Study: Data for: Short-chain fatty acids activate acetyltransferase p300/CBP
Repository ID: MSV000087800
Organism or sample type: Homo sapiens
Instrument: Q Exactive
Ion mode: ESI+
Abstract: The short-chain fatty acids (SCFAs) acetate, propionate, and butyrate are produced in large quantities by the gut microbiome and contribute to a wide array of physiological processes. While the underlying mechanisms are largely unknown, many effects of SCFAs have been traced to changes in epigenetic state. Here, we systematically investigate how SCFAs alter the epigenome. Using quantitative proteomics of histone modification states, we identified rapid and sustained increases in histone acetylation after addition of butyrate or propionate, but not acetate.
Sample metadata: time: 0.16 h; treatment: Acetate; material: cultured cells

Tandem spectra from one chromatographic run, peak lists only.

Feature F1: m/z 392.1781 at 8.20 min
149.0238: 0.058 | 260.1190: 0.018 | 278.1088: 0.015 | 346.1726: 0.300 | 347.1760: 0.072 |
392.1780: 1.000

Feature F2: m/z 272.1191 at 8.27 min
58.0662: 0.006 | 272.1188: 1.000

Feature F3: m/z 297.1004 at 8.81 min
79.9296: 0.021 | 97.0654: 0.031 | 133.0653: 0.060 | 145.0939: 0.024 | 194.2028: 0.027 |
211.0582: 0.170 | 214.0545: 0.025 | 225.0737: 0.030 | 249.1960: 0.023 | 264.8864: 0.025 |
271.0793: 0.127 | 297.1004: 1.000

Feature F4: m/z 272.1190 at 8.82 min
270.2799: 0.006 | 272.1189: 1.000

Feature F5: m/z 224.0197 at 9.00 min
67.0426: 0.034 | 111.0143: 0.597 | 112.0176: 0.206 | 113.0101: 0.424 | 187.0328: 0.031 |
189.0292: 0.034 | 190.0370: 0.042 | 222.0245: 1.000 | 224.0201: 0.358

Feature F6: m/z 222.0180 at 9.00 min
67.0425: 0.039 | 111.0143: 1.000 | 112.0176: 0.061 | 113.0100: 0.049 | 187.0330: 0.083 |
188.0410: 0.104

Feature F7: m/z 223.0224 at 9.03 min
111.0143: 0.259 | 112.0175: 0.038 | 113.0100: 0.037 | 221.0209: 1.000

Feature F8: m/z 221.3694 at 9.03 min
67.0425: 0.032 | 111.0143: 1.000 | 112.0176: 0.058 | 113.0101: 0.038 | 142.9856: 0.032 |
187.0331: 0.087 | 188.0411: 0.096

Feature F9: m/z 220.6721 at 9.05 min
111.0143: 1.000 | 112.0176: 0.055 | 187.0330: 0.090 | 188.0410: 0.104

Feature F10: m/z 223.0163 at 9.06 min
111.0143: 0.399 | 112.0175: 0.066 | 113.0101: 0.061 | 188.0416: 0.034 | 221.0209: 1.000 |
223.0166: 0.474

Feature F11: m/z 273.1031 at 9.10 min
255.0918: 0.010 | 273.1029: 1.000

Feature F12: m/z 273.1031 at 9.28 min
245.1076: 0.009 | 273.1029: 1.000

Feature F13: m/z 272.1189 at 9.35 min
272.1190: 1.000

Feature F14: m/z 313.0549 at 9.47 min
209.1178: 0.038 | 210.1209: 0.011 | 219.0576: 0.029 | 237.1126: 0.023 | 238.1164: 0.011 |
253.0186: 0.104 | 254.0223: 0.010 | 255.0150: 0.022 | 273.1028: 0.079 | 297.1141: 0.020 |
313.0550: 1.000

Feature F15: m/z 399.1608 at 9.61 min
50.0765: 0.005 | 55.9663: 0.006 | 57.0709: 0.006 | 107.1193: 0.006 | 110.0779: 0.006 |
173.0008: 0.007 | 270.1035: 0.040 | 372.1507: 0.012 | 399.1613: 1.000

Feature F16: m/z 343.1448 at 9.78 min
273.1028: 1.000 | 274.1063: 0.144 | 287.1303: 0.068 | 288.1141: 0.093 | 297.1142: 0.112

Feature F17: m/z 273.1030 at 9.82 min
271.0873: 0.010 | 273.1029: 1.000

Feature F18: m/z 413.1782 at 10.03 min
59.0615: 0.722 | 119.0861: 0.387 | 269.0954: 0.351 | 270.1028: 0.235 | 271.1111: 0.222 |
287.1295: 0.061 | 355.1252: 1.000 | 356.1288: 0.259 | 384.1507: 0.093 | 397.1452: 0.044

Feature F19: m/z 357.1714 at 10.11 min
219.0580: 0.057 | 270.1029: 0.181 | 271.1100: 0.050 | 272.1190: 0.036 | 273.1029: 1.000 |
274.1065: 0.141 | 287.1299: 0.691 | 288.1332: 0.105 | 339.1616: 0.110 | 355.1254: 0.982 |
357.1716: 0.725

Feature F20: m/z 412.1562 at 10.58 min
255.0923: 0.169 | 256.1003: 0.072 | 269.0954: 1.000 | 270.0991: 0.183 | 271.1119: 0.064 |
384.1502: 0.664 | 385.1536: 0.182 | 412.1561: 0.297

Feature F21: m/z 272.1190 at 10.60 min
270.1031: 0.028 | 272.1188: 1.000

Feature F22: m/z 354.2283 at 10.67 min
57.0710: 0.051 | 85.0293: 1.000 | 86.0326: 0.044 | 161.0963: 0.034 | 175.1123: 0.138 |
203.1076: 0.076 | 221.1180: 0.791 | 222.1214: 0.084 | 277.1807: 0.038

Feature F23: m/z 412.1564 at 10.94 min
255.0922: 0.120 | 256.0992: 0.037 | 273.1028: 0.035 | 384.1501: 1.000 | 385.1534: 0.266 |
412.1564: 0.112

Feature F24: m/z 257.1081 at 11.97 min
256.2642: 0.006 | 256.3006: 0.179 | 257.1080: 1.000 | 257.3039: 0.055

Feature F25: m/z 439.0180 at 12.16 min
264.0591: 0.076 | 265.0675: 0.240 | 295.0239: 0.032 | 296.0319: 0.285 | 297.0399: 0.803 |
297.0569: 0.122 | 298.0436: 0.126 | 299.0349: 0.036 | 328.0039: 1.000 | 329.0116: 0.989 |
329.9995: 0.061 | 330.0171: 0.113 | 331.0071: 0.041 | 439.0183: 0.352
